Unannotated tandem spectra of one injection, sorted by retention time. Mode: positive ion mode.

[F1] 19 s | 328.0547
84.0445 (6)
126.1546 (5)
172.9525 (20)
184.0134 (9)
207.1329 (6)
208.0130 (25)
228.9788 (22)
328.0546 (100)

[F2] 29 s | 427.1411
81.8932 (2)
103.0731 (2)
136.0618 (4)
149.0145 (4)
164.0015 (4)
199.0608 (13)
200.0686 (3)
231.0448 (2)
324.0775 (49)
340.0733 (100)
341.0748 (5)
427.1417 (10)

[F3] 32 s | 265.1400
58.9351 (12)
134.9559 (13)
179.2307 (13)
189.0458 (19)
191.0605 (52)
226.1054 (13)
232.0869 (27)
234.1036 (96)
261.1139 (26)
263.1302 (100)

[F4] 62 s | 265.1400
109.9589 (9)
120.0800 (13)
191.0621 (13)
226.8938 (15)
230.1472 (11)
232.0872 (18)
234.1030 (100)
261.1128 (15)
263.1286 (76)

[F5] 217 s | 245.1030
57.0704 (49)
59.9908 (15)
80.9549 (9)
82.0940 (9)
116.0531 (100)
172.1156 (43)
173.0592 (15)
182.8367 (10)
204.0869 (22)
210.9751 (9)

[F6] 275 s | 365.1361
138.0550 (9)
238.0033 (8)
365.1383 (100)

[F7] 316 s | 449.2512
66.0992 (2)
74.8946 (1)
101.8962 (1)
157.8111 (2)
159.9314 (1)
251.9289 (1)
283.1152 (2)
321.1674 (12)
332.1117 (2)
354.3744 (2)
449.2518 (100)

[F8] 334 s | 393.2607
62.9819 (2)
92.0063 (3)
100.1293 (3)
179.1045 (6)
181.0830 (5)
191.1037 (4)
247.1310 (41)
249.1100 (22)
305.1365 (16)
352.1865 (5)
393.2648 (100)

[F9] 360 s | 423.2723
91.9310 (7)
130.9796 (5)
250.7233 (5)
277.1770 (5)
321.7592 (5)
324.6904 (5)
349.1471 (44)
367.1589 (11)
368.1589 (5)
423.2730 (100)

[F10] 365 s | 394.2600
101.9652 (6)
371.4319 (8)
394.2620 (100)

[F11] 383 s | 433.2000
57.0403 (1)
102.9258 (2)
117.9861 (1)
125.1006 (1)
136.9310 (10)
154.9418 (40)
172.9525 (91)
177.9587 (2)
190.9631 (27)
192.9570 (3)
198.9681 (3)
200.2323 (1)
210.9678 (17)
212.9840 (3)
228.9786 (7)
230.9936 (2)
415.1920 (15)
433.2034 (100)

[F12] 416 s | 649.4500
54.0325 (3)
66.9413 (3)
81.0700 (4)
86.0966 (17)
104.1067 (5)
124.9997 (5)
142.0077 (4)
148.1084 (4)
184.0734 (100)
185.0775 (5)
290.2352 (3)
380.2905 (4)
649.4539 (36)

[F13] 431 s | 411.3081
74.0481 (5)
86.0965 (6)
132.0216 (5)
157.0621 (5)
284.0502 (6)
343.1974 (8)
411.3094 (100)

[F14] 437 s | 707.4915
86.0965 (12)
184.0737 (100)
218.2415 (7)
568.0906 (8)
707.4916 (28)

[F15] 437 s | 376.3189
84.9599 (7)
102.0112 (4)
166.1481 (3)
331.1406 (4)
376.3186 (100)

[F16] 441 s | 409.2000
72.9374 (3)
81.0702 (1)
95.0857 (1)
112.9998 (4)
146.9736 (1)
169.0261 (5)
237.0576 (3)
243.0679 (1)
255.0681 (4)
281.0990 (2)
283.1142 (3)
329.1197 (1)
331.1353 (7)
332.1389 (1)
333.1508 (22)
334.1577 (4)
335.1670 (100)
336.1690 (12)
351.1624 (3)
353.1775 (3)
391.1882 (1)
409.2041 (4)

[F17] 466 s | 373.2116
196.9628 (3)
284.0424 (3)
373.2103 (100)

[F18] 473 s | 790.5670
71.0860 (2)
79.0500 (2)
81.0703 (3)
83.0858 (3)
86.0966 (17)
95.0857 (4)
104.1068 (2)
117.0978 (2)
125.0002 (3)
184.0736 (100)
185.0770 (12)
186.0771 (2)
225.8611 (2)
307.7119 (2)
426.7502 (2)
467.8922 (2)
605.5515 (11)

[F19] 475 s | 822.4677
63.9924 (5)
83.9009 (5)
88.9975 (28)
104.1068 (7)
150.8186 (5)
184.0734 (64)
327.2275 (100)
328.2288 (7)
384.7611 (6)
430.1775 (21)
588.3315 (6)
743.2949 (6)

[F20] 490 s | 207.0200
113.9640 (2)
115.9642 (100)
116.9725 (5)
133.9748 (33)
148.0873 (3)
156.9905 (4)
165.1136 (4)
165.9915 (6)
166.0977 (2)
184.0018 (11)

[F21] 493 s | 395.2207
116.9719 (40)
116.9846 (34)
131.0002 (26)
143.0002 (17)
145.0161 (25)
157.0159 (18)
158.9956 (39)
167.0365 (16)
170.9955 (18)
173.0110 (73)
174.9902 (71)
177.0059 (49)
181.0523 (23)
185.0110 (24)
187.0267 (23)
189.0058 (100)
191.0214 (18)
199.0264 (20)
203.0215 (22)
313.1665 (34)
331.1776 (96)
349.1890 (56)

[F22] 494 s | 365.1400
58.9678 (5)
92.0020 (5)
126.0549 (7)
138.0547 (9)
144.0657 (8)
160.1962 (5)
176.9842 (6)
180.8709 (5)
186.0765 (12)
191.0006 (8)
204.0869 (11)
215.0381 (5)
218.0329 (6)
241.7921 (5)
317.0656 (6)
365.1363 (100)

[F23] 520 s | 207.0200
83.0604 (2)
84.9459 (2)
102.9564 (2)
113.9639 (3)
115.9642 (100)
116.9724 (6)
124.0870 (3)
133.9747 (37)
138.9805 (2)
148.0870 (3)
156.9908 (3)
165.1138 (5)
165.9912 (8)
166.0977 (2)
184.0016 (11)

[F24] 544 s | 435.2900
71.0857 (5)
74.0498 (3)
104.8956 (5)
112.9999 (48)
169.0262 (100)
174.9539 (4)
184.0738 (15)
268.1504 (3)
291.0401 (4)
303.8080 (4)
360.7497 (4)

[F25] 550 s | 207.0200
83.0606 (1)
84.9459 (2)
113.9641 (3)
115.9642 (100)
116.9721 (5)
124.0870 (2)
131.9743 (1)
132.9763 (1)
133.9747 (34)
138.9803 (1)
142.9752 (1)
148.0864 (2)
156.9907 (4)
165.1138 (5)
165.9911 (6)
166.0977 (2)
184.0016 (10)

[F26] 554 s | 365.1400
58.0252 (6)
67.9428 (6)
126.0548 (17)
138.0550 (16)
144.0654 (8)
146.8582 (7)
186.0772 (8)
204.7559 (8)
224.0197 (9)
365.1367 (100)

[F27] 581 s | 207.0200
115.9642 (100)
116.9719 (8)
124.0868 (3)
133.9747 (37)
148.0877 (2)
156.9908 (2)
165.1135 (4)
165.9909 (6)
166.0967 (1)
184.0019 (12)
190.0989 (1)

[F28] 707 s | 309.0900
90.9757 (2)
121.9663 (4)
138.9929 (4)
144.9820 (2)
186.9928 (4)
204.0195 (3)
210.0088 (5)
211.0035 (2)
227.0356 (14)
228.0194 (12)
229.0147 (12)
245.0466 (2)
251.0352 (4)
268.0618 (100)
269.0656 (5)
309.0886 (10)

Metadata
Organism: Mus musculus
Instrument: Q Exactive
Sample: extract: methanol-water (1:1); method: reverse phase C18, positive ESI, Q Exactive; material: colon
Dataset: ABX 3D Mouse Plates 1-16
Repository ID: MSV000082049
